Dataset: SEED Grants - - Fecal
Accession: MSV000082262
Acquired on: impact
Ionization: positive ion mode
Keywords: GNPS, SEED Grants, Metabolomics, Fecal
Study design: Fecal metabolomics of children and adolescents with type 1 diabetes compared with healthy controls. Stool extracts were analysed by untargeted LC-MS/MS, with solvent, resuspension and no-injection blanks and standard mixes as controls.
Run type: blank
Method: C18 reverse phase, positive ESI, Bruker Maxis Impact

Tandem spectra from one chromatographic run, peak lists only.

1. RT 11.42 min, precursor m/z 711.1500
mz,intensity
687.1430,100
686.8077,100
667.7953,63
687.4796,62
667.4621,60
668.1302,40
686.4718,33
686.1365,30
711.1504,23
668.4673,21
687.8140,20
707.4972,10
708.4998,10
668.7971,7

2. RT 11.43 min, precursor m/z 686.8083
mz,intensity
686.8085,100
667.7967,58
667.4618,57
668.1307,29
668.4639,14
668.8013,4

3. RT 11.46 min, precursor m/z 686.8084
mz,intensity
686.8090,100
667.4611,23
667.7974,23
668.1306,13
668.4653,5
668.7997,2

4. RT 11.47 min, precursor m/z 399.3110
mz,intensity
399.3112,100
396.4574,10
129.9878,8
85.9986,5
397.4651,5
397.2920,4
90.9767,3
396.4158,3

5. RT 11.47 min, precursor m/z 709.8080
mz,intensity
687.1434,100
686.8090,88
687.4790,65
687.8127,30
686.4707,21
686.1383,19
365.1381,16
667.7948,16
667.4601,14
688.1499,11
707.4978,10
668.1301,9
688.4777,5

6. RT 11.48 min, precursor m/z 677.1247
mz,intensity
365.1390,100
677.1290,65
337.1070,58
366.1418,21
226.9518,19
265.9647,13
438.2904,9
467.3152,8
447.2922,8
380.2542,7
158.9646,7
505.3348,7
389.2539,6
496.3312,6

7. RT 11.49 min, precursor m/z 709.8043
mz,intensity
687.1440,100
686.8087,90
687.4786,65
687.8126,32
686.1367,15
688.1493,14
365.1386,12
686.4720,11
707.4980,11
667.4628,9
667.7939,8
668.1307,5

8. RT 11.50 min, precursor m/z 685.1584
mz,intensity
667.4633,100
667.7947,94
668.1308,27
683.4324,15
438.2914,14
525.3541,14
467.3146,14
679.4608,13
496.3356,13
668.4645,12
447.2964,10
380.2515,9
621.4222,9
505.3388,8

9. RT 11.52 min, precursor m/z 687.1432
mz,intensity
687.1428,100
667.7950,3
667.4600,3
668.1287,2
685.4435,1
668.4677,1
467.3113,1

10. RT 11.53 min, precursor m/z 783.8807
mz,intensity
783.8809,100
764.5338,2
764.1976,1
764.8638,1
438.2893,1
226.9515,1
467.3116,1
409.2673,1

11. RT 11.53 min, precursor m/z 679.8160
mz,intensity
365.1383,100
337.1064,47
676.7933,37
677.1259,34
677.4609,27
366.1407,23
677.7958,20
409.2714,20
438.2903,16
467.3073,15
338.1109,12
496.3369,11
380.2495,11
389.2526,10

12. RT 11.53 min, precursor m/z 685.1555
mz,intensity
667.4559,100
667.7964,92
467.3125,51
438.2929,44
683.4201,42
409.2685,41
621.4238,32
447.2954,31
668.1296,30
496.8354,26
496.3333,24
679.4687,23
389.2516,22
563.3781,21

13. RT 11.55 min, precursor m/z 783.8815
mz,intensity
783.8812,100
764.5338,1
764.1981,1
764.8647,1
687.1415,1
409.2705,1
496.3297,1
438.2911,1
467.3091,1
525.3547,1

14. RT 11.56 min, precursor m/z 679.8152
mz,intensity
365.1385,100
337.1061,45
677.1244,22
409.2693,22
677.4625,19
438.2936,19
467.3127,18
676.7950,18
366.1429,17
496.3329,15
525.3561,14
380.2491,14
447.2968,10
389.2559,9

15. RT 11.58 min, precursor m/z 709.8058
mz,intensity
687.1427,100
686.8083,91
687.4772,68
687.8123,33
688.1464,14
365.1392,5
707.4953,4

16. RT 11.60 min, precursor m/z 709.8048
mz,intensity
687.1426,100
686.8081,92
687.4775,71
687.8124,33
688.1469,13
365.1378,4

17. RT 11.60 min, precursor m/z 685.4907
mz,intensity
679.4609,100
438.2905,76
496.3330,70
467.3122,65
683.4193,63
667.4632,60
409.2686,57
621.4185,56
389.2529,53
447.2966,50
505.3338,46
563.3813,41
525.3544,38
667.7941,38

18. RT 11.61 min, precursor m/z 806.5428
mz,intensity
783.8810,100
783.5463,85
784.2142,66
784.5492,34
784.8851,16
785.2170,7
226.9525,5
802.8895,4

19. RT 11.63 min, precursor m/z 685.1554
mz,intensity
438.2921,100
679.4639,100
496.3320,92
389.2574,91
409.2704,88
467.3097,86
447.2949,83
621.4205,74
505.3363,70
496.8370,63
380.2475,62
563.3828,54
117.0910,53
467.8173,52

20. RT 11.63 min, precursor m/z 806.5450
mz,intensity
783.8801,100
783.5461,78
784.2158,68
784.5498,38
784.8832,17
226.9527,6
785.2147,5
802.8910,4
803.2255,4

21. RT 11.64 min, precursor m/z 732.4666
mz,intensity
687.1439,100
686.8087,97
687.4776,67
730.4988,36
687.8114,35
730.1603,29
730.8327,22
688.1434,15
226.9536,9
706.4845,6
706.1555,5
688.4741,4

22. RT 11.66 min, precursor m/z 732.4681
mz,intensity
687.1420,100
686.8081,91
687.4777,60
687.8129,32
730.4974,30
730.1632,27
730.8334,25
688.1489,13
706.1536,9
706.4913,8
226.9523,8
706.8212,7

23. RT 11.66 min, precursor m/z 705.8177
mz,intensity
687.1431,100
686.8082,93
687.4766,61
687.8102,24
705.8184,15
226.9527,9
688.1445,7

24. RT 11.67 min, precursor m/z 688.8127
mz,intensity
687.1418,100
686.8072,85

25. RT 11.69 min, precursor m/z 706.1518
mz,intensity
686.8071,100
687.1421,98
687.4772,59
687.8115,24
706.1534,22
226.9522,9
688.1439,8

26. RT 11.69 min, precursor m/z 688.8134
mz,intensity
687.1417,100
686.8073,85

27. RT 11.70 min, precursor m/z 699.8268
mz,intensity
226.9531,100
696.8086,61
696.4745,57
696.1408,30
697.1414,30
158.9652,24
362.9268,15
697.4719,12
389.2538,11
621.4133,9
563.3779,8
679.4592,8
409.2695,7
505.3395,6

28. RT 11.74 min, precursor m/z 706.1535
mz,intensity
687.1418,100
686.8068,94
706.1536,77
687.4753,58
687.8107,26
226.9525,13
688.1450,7
365.1379,5

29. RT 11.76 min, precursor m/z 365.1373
mz,intensity
365.1379,100
90.9774,78
158.9647,59
226.9517,22
243.0994,8

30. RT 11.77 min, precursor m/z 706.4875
mz,intensity
706.4887,100
686.8080,83
687.1419,83
687.4764,45
687.8099,20
226.9519,8
688.1416,7
365.1368,4

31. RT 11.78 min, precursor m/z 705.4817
mz,intensity
687.1417,100
686.8074,93
705.4822,59
687.4761,55
226.9522,27
687.8109,21
688.1460,7
365.1387,7
158.9653,5
362.9274,4

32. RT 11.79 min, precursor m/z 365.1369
mz,intensity
365.1375,100
90.9770,87
158.9644,64
226.9516,25

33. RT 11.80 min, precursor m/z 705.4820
mz,intensity
687.1423,100
686.8063,91
705.4815,71
687.4762,59
226.9520,37
687.8119,20
158.9638,9
365.1361,9
362.9259,6
688.1500,5

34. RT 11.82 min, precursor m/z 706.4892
mz,intensity
706.4890,100
686.8069,17
687.1417,16
687.4766,10
687.8104,4
226.9525,3
365.1358,1
688.1439,1
158.9646,1

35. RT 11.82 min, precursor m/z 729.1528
mz,intensity
706.4888,100
706.1539,99
706.8224,62
707.1595,35
686.8065,15
705.8162,14
707.4932,14
687.1413,13
705.4827,13
687.4736,8
725.5949,6
226.9526,5
707.8257,5
726.5988,4

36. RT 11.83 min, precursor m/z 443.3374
mz,intensity
443.3362,100
441.3189,5
129.9868,4
440.5126,3
389.1792,3
158.9650,3
337.1046,3
315.1012,3
107.9671,2

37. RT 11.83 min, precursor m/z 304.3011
mz,intensity
304.3010,100
80.0495,21

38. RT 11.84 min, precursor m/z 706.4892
mz,intensity
706.4888,100
687.1417,8
686.8071,8
687.4768,4
226.9524,3
687.8087,2
365.1364,1
158.9648,1
467.3159,1

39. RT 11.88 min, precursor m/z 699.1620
mz,intensity
226.9520,100
158.9650,29
696.1354,24
438.2922,20
696.4684,19
447.2958,15
496.3300,15
409.2694,15
362.9264,14
467.3072,13
696.8060,13
438.7931,12
525.3574,12
389.2515,9

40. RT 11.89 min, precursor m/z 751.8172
mz,intensity
706.1548,100
706.4888,85
706.8248,58
707.1594,28
749.8470,27
749.5112,23
750.1783,19
707.4930,16
226.9517,5
707.8304,4

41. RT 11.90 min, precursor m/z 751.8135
mz,intensity
706.1543,100
706.4882,100
706.8206,66
707.1575,32
749.8453,29
749.5106,26
750.1788,22
707.4911,16
226.9520,7
725.5012,5
707.8214,5
749.4536,5
725.8395,4

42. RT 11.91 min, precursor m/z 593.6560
mz,intensity
593.6558,100
226.9518,20
158.9639,16
262.2534,13
90.9767,7
129.9918,7
591.4087,7
590.4152,7
337.1027,6

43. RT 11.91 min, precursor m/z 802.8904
mz,intensity
783.8790,100
783.5438,91
784.2129,61
802.8919,50
784.5473,36
226.9517,13
784.8826,10
785.2171,5

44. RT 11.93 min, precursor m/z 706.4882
mz,intensity
706.4883,100
226.9506,1
686.8080,1
687.1389,1

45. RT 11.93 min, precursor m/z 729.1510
mz,intensity
706.4886,100
706.1539,95
706.8223,69
707.1568,37
707.4935,14
707.8242,4

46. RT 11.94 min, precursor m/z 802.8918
mz,intensity
783.8789,100
783.5431,90
802.8917,79
784.2131,59
784.5460,32
784.8802,16
226.9509,14
785.2219,6
706.4856,6

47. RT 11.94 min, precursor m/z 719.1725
mz,intensity
226.9521,100
715.8207,71
716.1553,60
715.4857,49
716.4853,27
243.9412,22
447.2961,21
525.3555,16
505.3438,15
438.2904,14
679.4619,14
563.3727,13
409.2653,13
175.1351,12

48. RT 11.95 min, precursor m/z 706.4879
mz,intensity
706.4878,100
226.9512,1

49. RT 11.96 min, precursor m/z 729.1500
mz,intensity
706.4880,100
706.1536,88
706.8229,67
707.1580,33
707.4923,14
725.4974,4
707.8262,4

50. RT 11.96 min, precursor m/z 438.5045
mz,intensity
438.5054,100
129.9877,3

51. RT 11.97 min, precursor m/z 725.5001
mz,intensity
706.4872,100
706.1538,98
706.8220,68
707.1563,25
707.4910,8
725.4946,6

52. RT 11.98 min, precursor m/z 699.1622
mz,intensity
226.9520,100
438.2883,34
409.2680,30
158.9645,29
496.3320,28
447.2932,27
467.3106,25
525.3561,20
467.8136,17
389.2521,17
438.7919,17
380.2470,17
496.8332,16
362.9285,16

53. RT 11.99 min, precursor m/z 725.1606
mz,intensity
706.4881,100
706.1534,88
706.8224,65
707.1565,24
725.1633,11
707.4897,7

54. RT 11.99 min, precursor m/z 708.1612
mz,intensity
706.4874,100
706.1525,82

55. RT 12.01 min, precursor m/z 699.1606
mz,intensity
226.9521,100
467.3116,42
438.2899,32
496.3304,30
409.2700,27
380.2487,26
158.9647,25
525.3536,21
389.2512,17
467.8116,16
438.7894,16
409.7670,15
679.4619,15
351.2240,14

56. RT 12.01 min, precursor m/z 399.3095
mz,intensity
399.3102,100
129.9873,11
396.4581,4
158.9661,3
397.3319,3

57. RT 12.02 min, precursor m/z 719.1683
mz,intensity
715.8185,100
716.1548,72
715.4874,66
226.9531,57
716.4897,24
158.9629,20
447.2929,20
716.8185,19
117.0923,18
389.2534,17
243.9411,16
679.4622,16
621.4187,16
438.2897,15

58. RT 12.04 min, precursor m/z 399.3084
mz,intensity
399.3088,100
129.9872,12
90.9780,3
197.9771,3
158.9622,2

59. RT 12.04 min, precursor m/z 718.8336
mz,intensity
715.8199,100
716.1543,71
715.4841,65
226.9521,55
716.4886,27
158.9624,22
243.9439,17
447.2946,15
467.3132,14
679.4613,13
389.2542,11
409.2696,11
621.4227,11
554.3730,9

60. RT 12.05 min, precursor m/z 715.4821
mz,intensity
715.4845,100
226.9522,34
447.2960,20
711.8191,17
158.9633,16
679.4563,15
409.2675,13
117.0904,11
389.2536,11
712.1420,11
496.3248,10
243.9378,10
621.4205,10
445.2842,9

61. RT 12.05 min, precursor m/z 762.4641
mz,intensity
706.4872,100
706.1532,89
706.8229,70
226.9510,66
707.1599,32
216.9228,23
352.8990,14
707.4912,14
158.9650,14
362.9270,9
265.9634,8
430.9141,6
759.8160,6
218.9202,5

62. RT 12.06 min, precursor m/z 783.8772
mz,intensity
783.8776,100
226.9517,3
706.1553,2
706.4893,2
706.8207,2
707.1597,1
158.9644,1
725.1672,1
243.9392,1
362.9215,1
447.9062,1
467.3096,1
782.2982,1
725.4963,1

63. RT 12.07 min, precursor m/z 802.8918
mz,intensity
802.8889,100
783.8779,33
783.5450,27
784.2109,16
784.5472,9
226.9498,9
784.8770,4
158.9654,3
265.9619,3
706.1469,2
785.2127,2
362.9272,2
706.4855,2
707.1470,1

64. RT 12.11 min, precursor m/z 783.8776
mz,intensity
783.8767,100
226.9511,5
706.4866,4
706.1512,2
243.9409,2
158.9645,2
706.8177,1
725.5002,1
447.9017,1
420.8563,1
362.9274,1
707.1547,1
466.8633,1
534.8428,1

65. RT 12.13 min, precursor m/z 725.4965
mz,intensity
706.1524,100
706.4866,99
706.8221,56
725.4999,42
707.1561,28
707.4925,9

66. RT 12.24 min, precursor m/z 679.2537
mz,intensity
365.1357,100
337.1055,52
366.1401,18
338.1077,10
300.9153,5
350.8950,5
220.9349,4
